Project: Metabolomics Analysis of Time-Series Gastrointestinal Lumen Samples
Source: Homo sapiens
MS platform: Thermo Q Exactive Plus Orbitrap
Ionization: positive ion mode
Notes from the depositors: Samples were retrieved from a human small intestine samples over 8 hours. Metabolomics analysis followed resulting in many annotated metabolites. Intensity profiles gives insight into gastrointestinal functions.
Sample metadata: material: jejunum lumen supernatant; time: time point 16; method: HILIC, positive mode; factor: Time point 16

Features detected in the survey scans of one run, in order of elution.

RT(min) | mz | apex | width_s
8.63 | 287.245 | 6.6e5 | 3
8.63 | 88.112 | 6.1e5 | 22
8.64 | 214.102 | 1.1e6 | 82
8.65 | 667.341 | 5.4e5 | 3
8.65 | 645.359 | 5.2e5 | 3
8.66 | 678.311 | 1.1e6 | 3
8.66 | 700.293 | 6.5e5 | 3
8.66 | 457.221 | 5.0e5 | 3
8.67 | 375.188 | 8.7e5 | 3
8.67 | 302.088 | 7.8e5 | 3
8.67 | 287.118 | 7.4e5 | 4
8.67 | 361.209 | 2.6e5 | 3
8.67 | 188.036 | 9.5e5 | 4
8.67 | 264.120 | 9.5e5 | 3
8.67 | 267.110 | 6.4e5 | 3
8.67 | 214.034 | 5.9e5 | 4
8.67 | 174.104 | 4.1e5 | 4
8.67 | 397.171 | 3.7e5 | 3
8.67 | 231.099 | 3.6e5 | 3
8.67 | 173.093 | 2.9e5 | 6
8.68 | 75.100 | 1.3e6 | 2
8.68 | 568.253 | 4.4e5 | 6
8.68 | 777.347 | 2.6e5 | 3
8.69 | 84.045 | 1.7e6 | 1
8.69 | 72.081 | 1.5e6 | 6
8.69 | 248.114 | 2.7e5 | 3
8.70 | 154.134 | 4.0e5 | 3
8.71 | 88.076 | 2.5e6 | 3
8.71 | 141.001 | 2.5e6 | 8
8.71 | 280.093 | 2.2e6 | 3
8.71 | 214.145 | 5.6e5 | 6
8.71 | 232.130 | 3.9e5 | 3
8.71 | 315.128 | 2.6e5 | 3
8.71 | 151.102 | 2.1e6 | 3
8.71 | 266.124 | 1.3e6 | 9
8.71 | 89.076 | 1.2e6 | 2
8.71 | 88.070 | 9.8e5 | 3
8.71 | 101.071 | 4.3e5 | 4
8.71 | 173.084 | 3.7e5 | 3
8.71 | 320.160 | 3.7e5 | 3
8.71 | 151.048 | 3.5e5 | 3
8.71 | 226.119 | 3.4e5 | 10
8.72 | 118.065 | 2.4e6 | 21
8.72 | 567.276 | 1.4e6 | 4
8.72 | 545.294 | 1.2e6 | 3
8.72 | 225.085 | 4.2e5 | 8
8.72 | 87.063 | 3.4e5 | 3
8.72 | 196.072 | 3.0e5 | 4
8.72 | 106.103 | 2.6e5 | 4
8.73 | 591.352 | 5.5e5 | 3
8.73 | 191.041 | 3.6e5 | 6
8.73 | 263.107 | 3.1e5 | 8
8.74 | 134.075 | 1.2e6 | 2
8.74 | 214.031 | 5.0e5 | 5
8.75 | 72.081 | 1.6e6 | 3
8.75 | 359.193 | 1.7e6 | 4
8.75 | 356.119 | 2.7e5 | 3
8.76 | 381.176 | 2.3e6 | 4
8.76 | 163.133 | 9.1e5 | 55
8.76 | 318.107 | 4.5e5 | 3
8.76 | 114.111 | 2.7e5 | 113
8.77 | 118.087 | 2.1e6 | 19
8.77 | 439.183 | 1.1e6 | 3
8.77 | 296.125 | 1.0e6 | 3
8.77 | 461.166 | 8.1e5 | 3
8.77 | 468.208 | 7.7e5 | 4
8.77 | 227.103 | 6.3e5 | 10
8.77 | 446.226 | 5.0e5 | 3
8.77 | 342.157 | 4.9e5 | 3
8.77 | 337.111 | 4.3e5 | 4
8.78 | 230.114 | 1.3e6 | 5
8.78 | 252.096 | 9.6e5 | 5
8.78 | 264.120 | 8.8e5 | 3
8.78 | 245.114 | 5.2e5 | 4
8.78 | 440.213 | 5.1e5 | 2
8.78 | 425.252 | 2.7e5 | 4
8.78 | 261.059 | 1.1e6 | 2
8.78 | 63.064 | 6.7e5 | 3
8.78 | 385.257 | 4.9e5 | 8
8.78 | 457.220 | 3.7e5 | 3
8.78 | 332.146 | 2.9e5 | 5
8.78 | 91.058 | 2.6e5 | 3
8.79 | 367.122 | 9.9e5 | 3
8.79 | 60.045 | 7.2e5 | 48
8.79 | 153.033 | 2.8e5 | 4
8.79 | 256.143 | 2.6e5 | 4
8.80 | 191.103 | 1.3e6 | 3
8.80 | 306.167 | 8.4e5 | 3
8.80 | 83.061 | 7.7e5 | 10
8.80 | 328.149 | 3.7e5 | 3
8.80 | 213.085 | 3.2e5 | 3
8.81 | 88.076 | 2.4e6 | 5
8.82 | 322.188 | 1.1e6 | 4
8.82 | 334.162 | 2.7e5 | 3
8.82 | 288.204 | 2.3e6 | 4
8.82 | 333.178 | 2.0e6 | 3
8.82 | 116.107 | 1.1e6 | 9
8.82 | 355.160 | 1.1e6 | 3
8.82 | 144.983 | 7.1e5 | 102
8.82 | 397.171 | 6.6e5 | 4
8.82 | 214.144 | 3.5e5 | 4
8.82 | 292.151 | 3.3e5 | 3
8.82 | 305.135 | 3.2e5 | 3
8.82 | 431.215 | 2.6e5 | 2
8.83 | 139.123 | 2.3e6 | 16
8.83 | 359.241 | 7.5e5 | 4
8.83 | 411.186 | 7.1e5 | 3
8.83 | 290.136 | 3.9e5 | 5
8.83 | 559.214 | 3.1e5 | 3
8.84 | 102.128 | 2.0e6 | 17
8.84 | 237.091 | 1.3e6 | 5
8.84 | 389.204 | 6.4e5 | 4
8.84 | 259.073 | 2.7e5 | 5
8.85 | 77.039 | 1.6e6 | 24
8.85 | 214.034 | 6.6e5 | 9
8.85 | 356.120 | 5.0e5 | 3
8.85 | 177.025 | 2.7e5 | 4
8.86 | 136.080 | 1.6e6 | 3
8.86 | 462.221 | 6.6e5 | 3
8.86 | 155.043 | 1.8e6 | 4
8.86 | 297.118 | 1.5e6 | 3
8.86 | 331.235 | 1.3e6 | 3
8.86 | 158.062 | 6.9e5 | 4
8.86 | 275.136 | 6.6e5 | 4
8.86 | 340.199 | 4.8e5 | 3
8.86 | 484.203 | 4.8e5 | 3
8.87 | 75.100 | 1.3e6 | 4
8.87 | 872.486 | 5.3e5 | 3
8.87 | 87.056 | 2.6e5 | 4
8.88 | 436.746 | 2.2e6 | 4
8.88 | 133.069 | 2.0e6 | 3
8.88 | 72.081 | 1.6e6 | 3
8.88 | 135.082 | 1.1e6 | 4
8.88 | 87.063 | 1.1e6 | 3
8.88 | 84.045 | 8.6e5 | 4
8.88 | 152.083 | 6.7e5 | 3
8.88 | 86.057 | 6.1e5 | 3
8.88 | 105.074 | 5.4e5 | 3
8.88 | 89.076 | 3.7e5 | 3
8.88 | 173.062 | 3.4e5 | 2
8.88 | 107.087 | 2.9e5 | 3
8.88 | 757.315 | 2.8e5 | 2
8.88 | 493.197 | 2.7e5 | 3
8.89 | 294.182 | 2.5e6 | 3
8.89 | 201.088 | 2.1e6 | 4
8.89 | 200.104 | 2.0e6 | 3
8.89 | 240.096 | 1.7e6 | 3
8.89 | 649.197 | 9.8e5 | 3
8.89 | 304.151 | 6.0e5 | 6
8.89 | 150.073 | 5.3e5 | 3
8.89 | 333.193 | 5.0e5 | 3
8.89 | 88.070 | 4.3e5 | 2
8.89 | 506.299 | 3.5e5 | 4
8.90 | 118.087 | 2.1e6 | 12
8.90 | 594.287 | 8.2e5 | 3
8.90 | 398.205 | 7.6e5 | 5
8.90 | 83.061 | 7.3e5 | 22
8.90 | 793.384 | 4.1e5 | 3
8.90 | 572.305 | 3.4e5 | 3
8.91 | 72.081 | 1.7e6 | 4
8.91 | 326.183 | 4.3e5 | 4
8.91 | 335.096 | 4.0e5 | 3
8.92 | 219.098 | 1.8e6 | 3
8.92 | 241.080 | 7.1e5 | 3
8.92 | 456.294 | 6.7e5 | 5
8.92 | 771.401 | 3.1e5 | 3
8.93 | 243.096 | 4.1e5 | 4
8.94 | 88.076 | 2.5e6 | 2
8.94 | 221.114 | 1.6e6 | 3
8.94 | 549.253 | 3.0e5 | 3
8.94 | 199.069 | 2.1e6 | 3
8.94 | 159.077 | 1.3e6 | 3
8.94 | 229.130 | 1.2e6 | 6
8.94 | 214.032 | 5.4e5 | 5
8.94 | 641.400 | 3.7e5 | 3
8.95 | 118.065 | 2.4e6 | 9
8.95 | 198.086 | 1.3e6 | 3
8.96 | 577.224 | 4.0e5 | 2
8.97 | 122.097 | 8.3e5 | 6
8.97 | 90.092 | 6.5e5 | 29
8.97 | 489.119 | 5.7e5 | 3
8.97 | 555.242 | 5.4e5 | 3
8.97 | 511.101 | 3.7e5 | 3
8.97 | 229.080 | 3.5e5 | 2
8.97 | 383.205 | 2.9e5 | 4
8.97 | 397.171 | 2.6e5 | 4
8.97 | 118.087 | 2.1e6 | 7
8.97 | 214.151 | 4.9e5 | 5
8.98 | 264.120 | 5.3e5 | 3
8.99 | 214.146 | 6.2e5 | 5
8.99 | 448.257 | 4.9e5 | 5
8.99 | 187.072 | 3.1e5 | 3
8.99 | 429.171 | 2.9e5 | 2
9.01 | 626.210 | 8.9e5 | 3
9.01 | 214.036 | 3.3e5 | 2
9.01 | 217.155 | 2.9e5 | 3
9.01 | 595.346 | 2.8e5 | 3
9.01 | 354.214 | 2.7e5 | 3
9.01 | 555.290 | 1.1e6 | 3
9.01 | 600.373 | 6.2e5 | 3
